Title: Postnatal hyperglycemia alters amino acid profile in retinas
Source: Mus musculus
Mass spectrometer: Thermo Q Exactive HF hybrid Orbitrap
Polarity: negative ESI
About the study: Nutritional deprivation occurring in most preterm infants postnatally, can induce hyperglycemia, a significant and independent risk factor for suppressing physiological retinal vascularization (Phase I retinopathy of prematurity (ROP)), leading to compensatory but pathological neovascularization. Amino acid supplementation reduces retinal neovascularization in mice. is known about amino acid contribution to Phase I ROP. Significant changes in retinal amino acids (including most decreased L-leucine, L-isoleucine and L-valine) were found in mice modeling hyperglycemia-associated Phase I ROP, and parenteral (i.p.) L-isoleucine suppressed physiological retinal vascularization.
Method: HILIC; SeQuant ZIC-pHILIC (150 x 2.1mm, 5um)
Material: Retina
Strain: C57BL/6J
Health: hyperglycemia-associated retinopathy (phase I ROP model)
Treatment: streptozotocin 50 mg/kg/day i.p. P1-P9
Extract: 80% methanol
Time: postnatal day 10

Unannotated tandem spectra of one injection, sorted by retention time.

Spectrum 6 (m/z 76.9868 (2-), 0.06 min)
59.9840 / 1000

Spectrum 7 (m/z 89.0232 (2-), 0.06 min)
53.6994 / 39;
56.4189 / 43;
59.0125 / 277;
65.5923 / 37;
89.0232 / 1000

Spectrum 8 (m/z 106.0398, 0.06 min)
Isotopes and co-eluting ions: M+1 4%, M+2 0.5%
50.2275 / 24;
57.0919 / 27;
64.0181 / 141;
65.0133 / 163;
66.3342 / 25;
86.5674 / 32;
106.0399 / 1000

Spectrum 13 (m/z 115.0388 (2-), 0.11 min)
52.2972 / 79;
61.2246 / 78;
71.0491 / 1000;
73.0395 / 212;
78.5419 / 79;
81.1380 / 85;
97.0286 / 168;
103.5690 / 75;
107.9806 / 76;
115.0389 / 421

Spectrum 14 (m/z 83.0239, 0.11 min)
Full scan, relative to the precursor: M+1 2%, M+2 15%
60.0764 / 40;
66.6800 / 32;
83.0239 / 1000

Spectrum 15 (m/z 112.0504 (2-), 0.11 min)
52.2859 / 24;
53.6959 / 27;
54.1058 / 27;
62.6771 / 27;
99.5187 / 30;
112.0505 / 1000;
115.4468 / 23

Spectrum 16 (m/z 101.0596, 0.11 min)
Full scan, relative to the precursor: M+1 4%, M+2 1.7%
57.0082 / 93;
64.5850 / 58;
101.0596 / 1000

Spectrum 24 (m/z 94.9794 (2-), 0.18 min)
76.9688 / 1000;
94.9794 / 250

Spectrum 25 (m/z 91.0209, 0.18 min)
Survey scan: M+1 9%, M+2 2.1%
59.0127 / 71;
59.9661 / 157;
74.9895 / 1000;
75.9612 / 59;
91.0210 / 99

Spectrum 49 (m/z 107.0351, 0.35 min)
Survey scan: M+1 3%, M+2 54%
65.0133 / 1000;
66.0085 / 58;
107.0352 / 857

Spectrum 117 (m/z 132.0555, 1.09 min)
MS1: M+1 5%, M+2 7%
67.0291 / 855;
91.0290 / 1000;
105.0448 / 218;
132.0557 / 768

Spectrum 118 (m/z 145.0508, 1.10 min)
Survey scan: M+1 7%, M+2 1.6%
77.0132 / 162;
78.2932 / 152;
118.0400 / 1000;
145.0508 / 308

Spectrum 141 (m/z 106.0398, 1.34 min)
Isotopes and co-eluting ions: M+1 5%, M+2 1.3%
64.0180 / 151;
65.0133 / 161;
106.0399 / 1000

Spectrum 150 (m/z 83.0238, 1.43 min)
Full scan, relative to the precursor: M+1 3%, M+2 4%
54.7290 / 85;
65.5218 / 98;
83.0239 / 1000

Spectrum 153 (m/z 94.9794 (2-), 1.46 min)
76.9688 / 1000;
94.9795 / 255

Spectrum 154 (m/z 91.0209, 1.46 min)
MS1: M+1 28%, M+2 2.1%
50.0025 / 76;
59.9661 / 162;
74.9895 / 1000;
91.0213 / 121

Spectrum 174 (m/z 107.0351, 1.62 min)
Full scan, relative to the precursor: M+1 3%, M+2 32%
65.0133 / 1000;
66.0085 / 67;
107.0352 / 926

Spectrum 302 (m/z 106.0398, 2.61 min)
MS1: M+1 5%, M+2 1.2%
64.0180 / 189;
65.0133 / 182;
106.0399 / 1000

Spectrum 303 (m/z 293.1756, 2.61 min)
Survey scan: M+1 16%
71.0126 / 77;
148.0518 / 104;
177.0912 / 66;
193.1591 / 67;
205.1230 / 105;
220.1462 / 236;
221.1542 / 766;
236.1051 / 1000;
249.1856 / 55;
293.1761 / 308

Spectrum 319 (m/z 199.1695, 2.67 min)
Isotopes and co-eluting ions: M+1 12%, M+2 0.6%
51.1385 / 13;
65.5879 / 12;
74.2798 / 15;
99.1884 / 13;
105.5064 / 17;
116.2851 / 13;
123.9842 / 13;
167.3541 / 12;
199.1697 / 1000

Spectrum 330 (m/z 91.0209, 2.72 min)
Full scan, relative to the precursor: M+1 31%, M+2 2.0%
50.0024 / 77;
59.9660 / 127;
74.9896 / 1000;
75.9611 / 45;
91.0209 / 100

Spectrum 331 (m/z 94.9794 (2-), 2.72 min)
76.9689 / 1000;
94.9794 / 279

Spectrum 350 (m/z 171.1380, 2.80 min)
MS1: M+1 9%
62.9789 / 12;
65.0133 / 19;
144.0560 / 23;
171.1381 / 1000

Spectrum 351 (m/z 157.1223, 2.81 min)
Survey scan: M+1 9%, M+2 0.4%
103.0296 / 16;
130.0398 / 24;
157.1224 / 1000

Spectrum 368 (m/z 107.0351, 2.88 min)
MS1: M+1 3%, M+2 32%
65.0133 / 1000;
66.0084 / 100;
107.0352 / 727

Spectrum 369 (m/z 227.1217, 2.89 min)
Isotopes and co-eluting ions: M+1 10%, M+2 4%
86.0600 / 446;
93.0335 / 40;
121.0285 / 37;
183.0968 / 19;
187.0054 / 21;
210.2130 / 19;
215.1060 / 153;
227.1223 / 1000

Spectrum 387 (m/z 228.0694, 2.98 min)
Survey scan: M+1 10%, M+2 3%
79.9562 / 409;
80.9640 / 18;
106.9796 / 39;
215.0874 / 18;
228.0697 / 1000

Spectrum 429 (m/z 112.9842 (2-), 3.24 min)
68.9945 / 1000

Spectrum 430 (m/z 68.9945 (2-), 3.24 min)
54.5028 / 5;
68.9945 / 1000;
70.7686 / 6

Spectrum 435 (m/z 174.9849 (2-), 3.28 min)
51.3087 / 92;
53.2211 / 94;
66.2202 / 104;
68.9947 / 784;
86.9626 / 96;
112.9844 / 1000;
128.5634 / 94;
134.0357 / 144;
148.0504 / 103;
152.7661 / 117

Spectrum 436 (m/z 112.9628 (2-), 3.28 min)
68.9945 / 1000

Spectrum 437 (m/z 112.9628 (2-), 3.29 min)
68.9945 / 1000

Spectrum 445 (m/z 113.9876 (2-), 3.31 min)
68.9945 / 1000;
69.9979 / 963;
113.9877 / 58

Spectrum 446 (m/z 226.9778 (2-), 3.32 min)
68.9945 / 705;
112.9844 / 1000;
215.2651 / 79

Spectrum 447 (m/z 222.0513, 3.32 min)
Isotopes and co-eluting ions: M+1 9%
119.0241 / 155;
122.0240 / 60;
135.0196 / 68;
136.0267 / 1000;
137.0345 / 601;
178.0614 / 970;
222.0518 / 163

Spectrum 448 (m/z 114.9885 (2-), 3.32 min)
68.9945 / 1000

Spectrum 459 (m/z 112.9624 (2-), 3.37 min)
68.9945 / 1000

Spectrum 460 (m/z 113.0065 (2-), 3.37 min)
68.9945 / 1000

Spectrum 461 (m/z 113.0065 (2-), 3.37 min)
68.9945 / 1000

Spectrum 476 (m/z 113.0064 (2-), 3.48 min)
68.9945 / 1000

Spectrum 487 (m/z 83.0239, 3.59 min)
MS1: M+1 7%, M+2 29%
50.9399 / 127;
62.6585 / 138;
68.8571 / 123;
77.1448 / 120;
83.0239 / 1000

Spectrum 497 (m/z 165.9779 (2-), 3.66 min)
57.9744 / 132;
79.9562 / 193;
102.0337 / 23;
134.0059 / 202;
148.0468 / 9;
165.9781 / 1000

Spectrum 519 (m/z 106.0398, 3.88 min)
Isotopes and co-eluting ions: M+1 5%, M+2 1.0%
56.6398 / 13;
64.0181 / 146;
65.0133 / 185;
85.3858 / 13;
106.0399 / 1000

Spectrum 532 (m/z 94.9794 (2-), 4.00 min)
76.9688 / 1000;
94.9794 / 281

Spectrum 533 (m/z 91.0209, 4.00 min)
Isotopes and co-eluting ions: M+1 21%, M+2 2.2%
50.0024 / 49;
59.9661 / 117;
74.9896 / 1000;
75.9611 / 50;
91.0209 / 108

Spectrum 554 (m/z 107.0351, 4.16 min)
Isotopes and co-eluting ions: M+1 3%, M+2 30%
65.0133 / 1000;
66.0085 / 80;
107.0352 / 742

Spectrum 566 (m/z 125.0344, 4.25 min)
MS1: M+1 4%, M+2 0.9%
73.0093 / 180;
97.8701 / 151;
105.0687 / 170;
125.0345 / 1000

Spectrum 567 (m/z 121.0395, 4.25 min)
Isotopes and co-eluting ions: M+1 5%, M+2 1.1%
51.3076 / 1000;
110.7162 / 965;
121.0399 / 961

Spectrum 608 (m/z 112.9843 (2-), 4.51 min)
68.9945 / 1000

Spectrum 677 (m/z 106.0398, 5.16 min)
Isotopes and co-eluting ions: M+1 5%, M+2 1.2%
64.0180 / 184;
65.0132 / 217;
106.0399 / 1000

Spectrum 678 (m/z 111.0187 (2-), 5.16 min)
78.2955 / 130;
82.8391 / 105;
111.0189 / 1000
